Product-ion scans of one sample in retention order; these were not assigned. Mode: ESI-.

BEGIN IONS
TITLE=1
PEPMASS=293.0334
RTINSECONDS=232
43.0212 5
89.0235 100
148.9850 4
155.0465 4
221.0105 11
END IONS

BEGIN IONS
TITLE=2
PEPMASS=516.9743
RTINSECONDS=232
74.0243 4
89.0248 8
92.9233 4
92.9342 4
99.0570 4
111.0534 21
111.0652 4
143.0426 17
155.0448 100
165.0228 4
187.0308 4
189.0327 80
200.9871 4
211.0136 8
246.9938 77
270.9611 4
288.9538 4
377.0287 4
401.0577 21
423.0324 4
456.9838 8
458.9895 4
END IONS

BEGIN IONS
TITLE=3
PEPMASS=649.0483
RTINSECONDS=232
189.0327 10
246.9805 40
355.0409 10
377.0342 10
389.0322 10
401.0380 20
401.0577 10
402.0347 10
413.0149 20
413.0349 10
420.8590 10
423.0209 50
423.0555 10
424.0069 10
437.0154 100
438.0236 10
452.9825 10
458.9925 50
459.0166 20
460.0106 10
579.0731 10
591.0774 20
591.0911 10
591.2721 10
613.0074 10
613.0665 30
END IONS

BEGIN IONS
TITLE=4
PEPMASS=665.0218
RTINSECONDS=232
246.9805 8
262.9604 8
401.0492 17
404.9984 8
417.0195 25
437.0272 34
438.0177 8
438.9945 8
440.9870 8
452.9527 8
453.0005 100
459.0136 25
474.9759 34
474.9973 17
531.0366 8
575.1708 8
591.0432 8
591.0774 17
591.2209 8
591.2584 8
595.0502 8
607.0589 34
608.0668 17
613.0283 8
613.0804 17
629.0234 8
649.2928 8
END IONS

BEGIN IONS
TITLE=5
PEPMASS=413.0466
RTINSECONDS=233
115.0225 7
187.0423 100
188.0410 3
END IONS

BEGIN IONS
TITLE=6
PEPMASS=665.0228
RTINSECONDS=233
152.9922 3
187.0327 3
241.0170 3
246.9826 10
248.9829 3
261.1292 3
262.9671 6
305.2398 6
305.2545 3
315.0487 6
393.0582 3
401.0575 6
405.0180 3
407.0028 3
428.9980 3
437.0123 16
437.0329 3
439.0091 6
441.0016 6
452.9973 100
474.9818 16
595.0637 6
607.0690 17
619.0160 6
621.2870 41
622.2961 6
629.0479 6
665.0297 71
END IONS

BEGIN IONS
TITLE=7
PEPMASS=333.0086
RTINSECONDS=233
111.0193 100
155.0115 17
176.9921 2
END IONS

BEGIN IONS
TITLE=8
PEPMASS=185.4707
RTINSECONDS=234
42.0043 15
71.0139 3
114.0226 100
END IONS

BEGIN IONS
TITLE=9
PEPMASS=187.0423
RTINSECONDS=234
42.9991 13
71.0139 2
115.0196 100
187.0423 9
END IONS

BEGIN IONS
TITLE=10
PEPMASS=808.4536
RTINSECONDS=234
115.0180 100
187.0423 10
749.3862 6
808.4547 32
END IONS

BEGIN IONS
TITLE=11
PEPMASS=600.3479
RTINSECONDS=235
78.9578 5
152.9975 100
153.9950 8
155.0045 5
171.0093 8
222.9931 5
224.0014 3
241.0083 10
242.0150 3
283.2520 8
284.2722 15
315.0463 18
316.0197 3
316.0472 13
419.2433 3
420.2509 3
435.9233 3
437.2680 94
438.2675 3
446.9408 3
513.2747 3
524.3002 8
562.2297 5
598.4276 3
END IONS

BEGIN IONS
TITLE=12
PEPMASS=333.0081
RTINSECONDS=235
111.0208 100
155.0115 19
176.9959 3
END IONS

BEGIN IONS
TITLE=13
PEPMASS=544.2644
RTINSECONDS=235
78.9615 7
152.9905 100
155.0045 7
170.9982 4
171.0092 4
192.9943 4
205.9839 7
262.0064 14
280.0191 7
280.0285 4
281.2360 4
281.2572 4
433.8837 4
435.2487 95
436.2430 7
436.2548 7
457.2299 27
500.2585 4
522.2783 7
END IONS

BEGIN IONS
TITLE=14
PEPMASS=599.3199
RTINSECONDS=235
78.9565 1
152.9975 22
171.0074 1
223.0014 2
241.0105 7
262.0041 1
283.2686 6
284.2674 1
315.0487 10
316.0521 1
317.0471 1
333.0592 1
457.2329 1
544.2477 1
544.2706 1
597.4345 1
599.3112 100
END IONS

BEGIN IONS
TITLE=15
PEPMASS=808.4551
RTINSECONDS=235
78.9565 2
122.9830 2
152.9922 2
241.0192 2
255.2253 2
297.1584 3
303.2228 2
303.2325 2
311.1626 2
315.0363 2
345.1502 2
430.1658 2
544.2575 3
552.1996 3
552.2292 3
597.2869 2
599.3250 5
619.2083 2
619.3027 11
619.3202 2
620.2892 2
737.3681 3
738.3757 2
748.7785 2
749.3746 21
750.3981 2
774.4642 3
808.4505 100
END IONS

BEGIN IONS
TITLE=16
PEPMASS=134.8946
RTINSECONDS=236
99.9301 100
END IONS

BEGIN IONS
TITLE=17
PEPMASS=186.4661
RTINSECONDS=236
42.9991 15
71.0115 4
114.0226 6
115.0210 100
END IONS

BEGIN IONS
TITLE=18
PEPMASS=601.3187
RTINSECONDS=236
119.9462 2
152.9940 6
153.9985 2
223.0056 2
241.0127 6
281.2455 4
281.2549 2
284.2651 2
315.0412 11
316.0496 2
317.0446 2
333.0490 2
544.2313 2
544.2575 4
544.2805 2
561.2372 2
562.2297 2
562.2530 2
597.2388 2
597.2937 100
598.2625 2
598.3175 6
601.3184 27
END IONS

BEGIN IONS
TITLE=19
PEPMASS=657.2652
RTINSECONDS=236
92.9233 13
152.9922 13
283.2756 13
315.0537 13
390.9911 13
597.3040 66
597.3452 13
599.1943 13
599.3250 100
601.3046 26
601.3149 53
601.3632 26
657.2690 53
END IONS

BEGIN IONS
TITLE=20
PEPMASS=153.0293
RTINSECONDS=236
94.9237 100
END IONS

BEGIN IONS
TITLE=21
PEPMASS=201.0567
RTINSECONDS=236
41.0049 3
42.9982 6
43.0019 3
43.0203 24
59.0159 16
89.0275 100
115.0211 11
163.8318 3
164.8387 5
165.8360 3
166.8273 5
END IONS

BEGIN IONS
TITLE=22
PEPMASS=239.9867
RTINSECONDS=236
41.9997 8
61.9896 4
74.0243 4
109.0355 4
111.0163 100
155.0080 4
END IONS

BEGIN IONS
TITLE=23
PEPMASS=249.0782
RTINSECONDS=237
43.0010 10
89.0235 58
99.0248 3
115.0196 100
129.0347 2
159.0436 19
171.0460 2
177.0520 5
249.0783 28
END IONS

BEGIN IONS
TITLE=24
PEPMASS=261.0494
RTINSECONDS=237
89.0222 33
91.0581 67
111.0163 33
111.0252 33
127.0283 100
129.0076 33
134.8905 33
144.8667 33
199.0059 67
199.0158 33
204.8260 33
205.8226 33
249.0827 67
END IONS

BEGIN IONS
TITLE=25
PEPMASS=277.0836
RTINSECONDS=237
46.9955 29
89.0222 19
113.0703 29
114.0166 10
115.0226 100
116.9323 10
140.9796 10
142.9955 10
143.0106 19
144.8599 10
144.9834 10
161.0684 19
161.0791 10
184.9726 29
186.9904 10
187.0385 49
187.0538 10
199.0019 10
214.9879 19
214.9940 10
247.0776 10
END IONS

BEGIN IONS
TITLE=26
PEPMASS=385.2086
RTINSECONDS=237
61.9885 100
87.0551 50
89.0248 100
92.9301 50
113.0703 50
115.0226 100
129.0651 100
130.0727 50
148.0431 100
228.1317 50
232.9683 50
277.0667 50
341.2405 50
385.2058 50
END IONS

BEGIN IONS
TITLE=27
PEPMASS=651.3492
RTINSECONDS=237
78.9565 5
92.9260 5
152.9923 75
241.0171 5
335.2940 5
367.9844 5
417.2347 5
435.2517 100
436.2285 5
436.2578 10
522.2720 10
651.3530 90
END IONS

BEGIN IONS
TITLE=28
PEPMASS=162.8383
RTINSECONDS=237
43.0175 100
61.9852 100
61.9930 100
89.0195 100
91.0179 50
END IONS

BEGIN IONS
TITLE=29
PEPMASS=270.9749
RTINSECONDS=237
74.0195 33
74.0267 67
83.0191 33
87.0538 33
87.0630 33
98.0568 33
99.0528 33
111.0297 100
113.0718 100
115.0150 33
115.0497 33
125.0250 33
126.0436 33
135.0423 33
137.0434 33
143.0443 100
154.9520 67
163.0432 33
180.0486 33
187.0711 100
198.9583 67
208.9489 33
217.9981 33
234.9499 33
252.9541 100
END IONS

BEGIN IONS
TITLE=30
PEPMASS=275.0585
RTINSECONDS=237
85.0102 10
89.0248 41
115.0226 100
143.0392 10
157.0281 31
187.0404 20
187.0846 10
199.0396 10
215.0311 20
END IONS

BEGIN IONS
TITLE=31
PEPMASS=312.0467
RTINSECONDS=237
41.9988 13
89.0222 13
111.0297 64
137.0500 25
149.0398 25
157.0299 13
165.0426 13
180.0524 100
192.0429 13
END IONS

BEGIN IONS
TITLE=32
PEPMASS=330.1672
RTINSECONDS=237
108.9034 50
111.0341 50
115.0120 25
130.0807 25
149.0484 25
165.0408 25
172.0159 25
180.0505 100
187.1038 25
258.9178 25
END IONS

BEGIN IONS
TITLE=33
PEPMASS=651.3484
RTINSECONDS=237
94.9223 20
152.9923 40
241.0083 20
309.2743 40
335.2863 20
471.2715 20
585.3010 20
625.3319 100
625.3530 20
626.3091 20
END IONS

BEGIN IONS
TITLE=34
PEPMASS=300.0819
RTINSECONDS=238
89.0222 50
92.9260 50
110.0664 100
115.0181 100
116.0693 50
124.0403 100
130.0856 100
130.0936 50
140.0669 50
169.0964 50
169.1073 100
170.0607 50
185.1581 50
199.0079 50
199.1745 50
199.1923 50
214.1564 50
216.0709 100
245.8688 50
256.1938 100
END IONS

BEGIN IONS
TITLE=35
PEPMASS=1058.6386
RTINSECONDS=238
331.2565 100
645.3032 33
647.3036 100
648.2979 33
1022.5792 33
1022.6556 67
1022.6871 67
END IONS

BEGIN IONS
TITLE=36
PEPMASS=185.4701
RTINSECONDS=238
42.0061 9
71.0151 4
114.0256 100
END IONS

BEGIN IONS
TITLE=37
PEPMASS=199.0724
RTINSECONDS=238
58.0270 33
74.0255 67
101.0203 33
113.0674 33
116.9277 67
126.8969 33
161.8415 33
162.8387 100
163.8390 33
164.8297 67
END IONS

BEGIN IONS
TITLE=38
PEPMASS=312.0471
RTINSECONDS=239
41.9998 9
89.0222 9
111.0327 26
137.0468 17
149.0450 9
154.9416 26
165.0445 17
166.0750 17
167.0870 9
168.0747 9
180.0543 100
192.0547 26
192.9983 9
210.0941 9
233.1464 9
252.9654 9
END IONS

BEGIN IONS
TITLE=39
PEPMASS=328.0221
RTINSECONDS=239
41.9989 31
111.0312 31
137.0517 31
140.0369 16
149.0485 31
153.0253 31
166.0714 16
175.0571 16
180.0524 100
197.0642 16
210.0982 16
254.0773 16
END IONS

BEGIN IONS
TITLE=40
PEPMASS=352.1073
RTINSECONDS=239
41.9970 7
89.0275 20
111.0223 7
111.0341 13
112.0001 7
124.0497 7
137.0451 7
139.0642 7
149.0519 7
166.0750 7
180.0562 26
181.0701 7
193.0705 34
218.0147 7
219.0117 7
284.1089 13
284.1160 7
308.1017 7
309.1014 100
END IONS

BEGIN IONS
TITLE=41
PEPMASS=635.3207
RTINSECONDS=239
78.9578 5
152.9958 10
241.0106 5
255.2299 5
315.0439 10
319.2578 10
455.2373 5
561.2475 5
571.2819 20
635.3121 100
END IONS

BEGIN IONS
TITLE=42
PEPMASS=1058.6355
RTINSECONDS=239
455.2613 6
571.2819 13
635.2873 6
635.3156 74
635.3404 13
636.3006 6
1022.6871 13
1058.6221 100
END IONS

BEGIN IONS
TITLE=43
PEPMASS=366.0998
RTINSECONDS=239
89.0261 67
98.0220 33
137.0500 33
166.0731 33
180.0486 100
199.0713 33
249.0739 33
END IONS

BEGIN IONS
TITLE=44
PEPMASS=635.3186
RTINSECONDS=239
152.9975 4
241.0105 4
241.0236 4
307.2661 6
319.2452 4
443.2530 4
613.3308 4
623.3201 100
624.3204 6
END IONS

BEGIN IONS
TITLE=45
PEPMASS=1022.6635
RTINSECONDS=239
241.0105 16
315.0463 8
329.2493 16
329.2697 8
623.2886 8
623.3131 24
624.3204 8
635.3013 8
645.2816 39
645.3423 8
646.3314 8
1022.6553 100
END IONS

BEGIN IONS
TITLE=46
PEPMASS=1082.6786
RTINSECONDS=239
94.9278 6
645.2673 6
645.3030 6
796.8504 6
1022.6597 100
1023.6396 12
1023.6755 6
END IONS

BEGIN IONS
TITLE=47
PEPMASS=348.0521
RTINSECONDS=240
84.0426 8
87.0079 4
89.0129 8
89.0275 8
91.0192 100
108.8976 4
147.0310 4
159.0472 8
192.0468 12
220.0651 8
236.0712 4
END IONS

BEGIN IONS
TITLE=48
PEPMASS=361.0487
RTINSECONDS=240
59.0116 20
61.9874 20
74.0291 40
89.0182 20
91.0246 40
99.9976 20
113.0733 60
137.0697 40
155.0815 40
163.0270 20
181.0549 20
185.0605 100
187.0615 20
199.0673 60
220.0568 20
233.0627 40
END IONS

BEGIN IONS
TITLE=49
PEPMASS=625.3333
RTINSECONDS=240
78.9603 2
89.0195 2
152.9905 5
241.0018 5
304.2366 2
305.2423 9
305.2571 5
309.2817 5
315.0413 5
315.0562 7
407.2070 2
440.2200 2
441.2377 5
441.2495 2
445.2640 2
621.3081 100
622.3067 9
622.3312 5
625.3284 59
END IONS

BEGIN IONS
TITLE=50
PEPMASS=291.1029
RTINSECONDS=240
46.9936 8
46.9975 8
89.0288 100
91.0259 15
98.0248 15
127.0235 8
149.0741 15
150.0571 8
167.0796 15
193.0607 8
199.0058 8
201.0269 8
219.1697 15
END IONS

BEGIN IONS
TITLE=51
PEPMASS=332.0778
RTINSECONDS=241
84.0401 6
89.0221 19
91.0206 100
98.0248 6
100.0074 13
108.8990 6
136.0533 6
185.0586 19
220.0609 13
END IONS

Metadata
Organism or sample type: Homo sapiens
Instrument: ABI Sciex 6600 TripleTOF
This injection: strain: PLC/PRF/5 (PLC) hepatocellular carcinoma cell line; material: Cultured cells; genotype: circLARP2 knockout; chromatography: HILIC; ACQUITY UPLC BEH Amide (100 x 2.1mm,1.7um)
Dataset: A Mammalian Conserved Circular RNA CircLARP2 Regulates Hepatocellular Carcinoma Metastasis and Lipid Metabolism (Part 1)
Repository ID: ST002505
